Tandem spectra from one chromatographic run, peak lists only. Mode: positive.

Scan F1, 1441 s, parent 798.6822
       MZ    height
  125.000         3
  184.074       100
  185.077         7
  264.269        28
  282.279         4

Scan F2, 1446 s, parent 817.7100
       MZ    height
  184.014       100
  185.049        27
  186.030        10
  671.660        11
  693.679        24
  757.509         4
  798.899         5
  799.727        33

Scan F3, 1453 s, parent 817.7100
       MZ    height
  184.086       100
  185.061        29
  186.053         9
  799.048         3
  799.762        27

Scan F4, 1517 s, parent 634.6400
       MZ    height
  252.270        13
  253.273        13
  264.270        89
  265.273       100
  266.284        29
  282.280        23
  283.284        26
  284.290         6
  368.390        14
  369.394         5
  615.629         5
  616.640        22
  634.647         5

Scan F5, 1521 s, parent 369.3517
       MZ    height
  135.119        16
  147.140        15
  149.120        12
  161.135        23
  175.173        14
  189.189        15
  203.172        16
  215.184        12
  219.195        11
  229.187        10
  233.199        22
  243.215        30
  257.216        17
  259.249        17
  273.265        15
  287.263        18
  351.166         8
  369.357       100

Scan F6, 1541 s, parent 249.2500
       MZ    height
  118.114        29
  132.117       100
  189.094         3
  207.100         3
  231.174        15

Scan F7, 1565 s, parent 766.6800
       MZ    height
  466.474        24
  467.480        56
  468.481       100
  469.468        76
  491.471        18
  492.467        66
  493.471        54
  494.506        16
  495.458        14
  520.533        21
  521.519        28
  548.535        25
  549.560        32
  576.565        44
  577.592        67
  748.915        29
  749.714        48
  766.680        53

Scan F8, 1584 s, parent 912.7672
       MZ    height
  599.633         4
  601.615       100
  603.613        11
  613.555         5
  615.581         4
  877.832        12
  895.825        95

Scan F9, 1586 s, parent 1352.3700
       MZ    height
  281.026        22
  282.008        12
  325.006        13
  326.953        12
  340.992        35
  342.054         9
  355.038        99
  356.094        34
  357.063        23
  415.164         8
  429.059       100
  430.080        44
  431.078        32
  503.091        36
  504.141        22
  505.167        19
 1334.294         8
 1335.406        14

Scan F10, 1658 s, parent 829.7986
       MZ    height
   95.085         8
  132.091         5
  145.843         5
  225.222        12
  245.293         5
  262.098         7
  390.198         7
  440.311         5
  475.929         8
  495.542         5
  523.471        49
  570.549       100
  587.125         5
  597.834         5
  808.073         5

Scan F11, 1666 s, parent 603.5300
       MZ    height
  135.162         2
  245.289         2
  246.311         1
  265.324        11
  266.288         3
  319.332         6
  320.344         7
  321.317         4
  322.365         1
  339.332         4
  340.326         2
  510.548         2
  528.590         4
  529.546         3
  546.577         5
  547.563         2
  584.557         1
  603.533       100

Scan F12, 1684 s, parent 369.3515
       MZ    height
  135.140        48
  147.156        46
  149.135        31
  161.166        62
  175.194        38
  189.199        44
  203.230        47
  205.217        24
  215.178        39
  217.227        21
  219.275        25
  229.231        30
  233.255        63
  243.248       100
  247.272        26
  257.241        58
  259.255        56
  287.278        59

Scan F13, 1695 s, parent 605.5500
       MZ    height
   95.086        15
   96.089         3
   97.101        10
  109.101        12
  110.105         2
  111.117         5
  121.102         9
  122.105         2
  123.117         6
  135.117         9
  136.121         3
  137.133         3
  149.133         5
  247.243         5
  248.246         3
  265.253        12
  266.257         8
  605.547       100

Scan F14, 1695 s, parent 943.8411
       MZ    height
  577.644         9
  591.768         6
  592.820         6
  593.856         7
  599.657         9
  642.815         6
  643.743        10
  644.718         7
  645.828        20
  655.787         7
  660.727         9
  661.634         7
  662.596         7
  670.963         8
  672.773         6
  907.938         8
  925.811       100
  926.903        64

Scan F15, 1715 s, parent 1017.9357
       MZ    height
  369.411       100
  493.553         9
  565.566         8
  647.692        27
  649.680        60
  729.779         4
  737.854         3

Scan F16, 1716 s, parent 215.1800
       MZ    height
   95.115        17
  107.129        18
  119.088        61
  121.094        32
  131.096        15
  145.140        54
  159.129       100
  173.158        51
  187.212        76
  197.166         4

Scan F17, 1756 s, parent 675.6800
       MZ    height
  305.264        79
  306.262       100
  307.233        33
  657.691         4
  658.501         4

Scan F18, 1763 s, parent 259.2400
       MZ    height
   81.101        10
   95.113        18
  109.125        15
  119.089        12
  121.148        10
  133.100        46
  135.100        17
  147.101        88
  149.091        27
  161.130        35
  163.157        31
  165.192         8
  175.150        44
  177.156        21
  189.152        50
  203.182       100
  217.228        19
  231.176        18

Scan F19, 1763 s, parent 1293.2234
       MZ    height
  803.984        20
  826.989        25
  874.121        21
  997.461        29
 1147.533        18
 1155.881        19
 1177.469        30
 1187.945        27
 1203.714        18
 1233.429        42
 1236.922        52
 1238.324        40
 1249.882        16
 1256.757        31
 1257.398        44
 1262.198        28
 1265.058        16
 1275.372       100

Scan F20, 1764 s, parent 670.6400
       MZ    height
  283.258        21
  284.326        19
  303.268        28
  311.255        24
  313.349        10
  369.315        12
  370.324        21
  371.415        20
  425.266         9
  532.504        11
  610.286        11
  612.336         8
  634.701        14
  635.578        19
  652.574       100
  653.434        39
  654.334         7
  661.609         8

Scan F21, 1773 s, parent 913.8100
       MZ    height
  599.580         5
  600.584         9
  605.615         4
  606.651         8
  608.681         4
  627.680        47
  628.633       100
  629.611        26
  630.609        46
  655.593         5
  656.621        14

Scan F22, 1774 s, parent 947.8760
       MZ    height
  575.499        13
  576.542        14
  577.561        18
  578.595        17
  604.579        10
  647.668        29
  648.655        36
  649.669        15
  650.746        20
  665.560         7
  673.666        23
  674.696        27
  676.768         9
  887.090         6
  887.850        20
  929.935        13
  930.967        18
  947.884       100

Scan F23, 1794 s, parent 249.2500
       MZ    height
  118.096        28
  132.107       100
  231.144        10

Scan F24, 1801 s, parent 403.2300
       MZ    height
  283.282       100
  284.263        30
  329.162        28
  343.122         5
  361.232         4
  367.269         3
  384.332         6
  385.295        19
  386.227         5

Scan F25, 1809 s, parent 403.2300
       MZ    height
  283.313       100
  284.284        34
  329.130        35
  343.166         5
  345.273         3
  361.289         4
  384.299         5
  385.343        20
  386.294         4

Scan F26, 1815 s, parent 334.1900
       MZ    height
   91.054         3
   97.065         4
   99.044         4
  104.992       100
  215.128        82
  240.270         5
  241.273        12
  249.950         3
  316.148         4
  316.191         5
  316.231         6
  334.193        37

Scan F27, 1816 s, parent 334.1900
       MZ    height
   97.092        12
  101.033        15
  105.057        48
  111.107        11
  115.076         9
  157.065        11
  169.174        11
  170.959        14
  215.106        80
  249.087        10
  272.931         9
  274.198        22
  276.085        43
  290.242        12
  292.213         9
  299.190        19
  316.225       100
  317.183        50

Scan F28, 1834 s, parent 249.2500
       MZ    height
  118.111        27
  132.083       100
  231.117        10

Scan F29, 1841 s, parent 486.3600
       MZ    height
  107.903        52
  130.889        53
  132.927        48
  137.132        51
  139.178        51
  163.960        52
  180.810        62
  181.129        67
  265.142       100
  268.336        52
  353.731        57
  480.905        56

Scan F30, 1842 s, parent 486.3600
       MZ    height
  337.256         4
  368.456         4
  399.267       100
  401.284        19
  410.057         5
  423.339         6
  425.331         6
  426.223        31
  427.301         7
  428.332        14
  442.285         6
  444.244         5
  450.436         7
  451.352        12
  467.474         7
  468.383        74
  469.315        75
  477.809         6

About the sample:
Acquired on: LTQ Velos ETD
Study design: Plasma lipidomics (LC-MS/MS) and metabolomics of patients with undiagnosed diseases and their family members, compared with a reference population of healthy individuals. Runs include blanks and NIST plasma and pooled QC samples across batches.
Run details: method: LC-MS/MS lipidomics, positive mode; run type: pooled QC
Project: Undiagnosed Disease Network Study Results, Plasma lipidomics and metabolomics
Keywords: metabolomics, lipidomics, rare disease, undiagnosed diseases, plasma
